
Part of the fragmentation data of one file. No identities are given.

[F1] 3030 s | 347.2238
347.2238  100
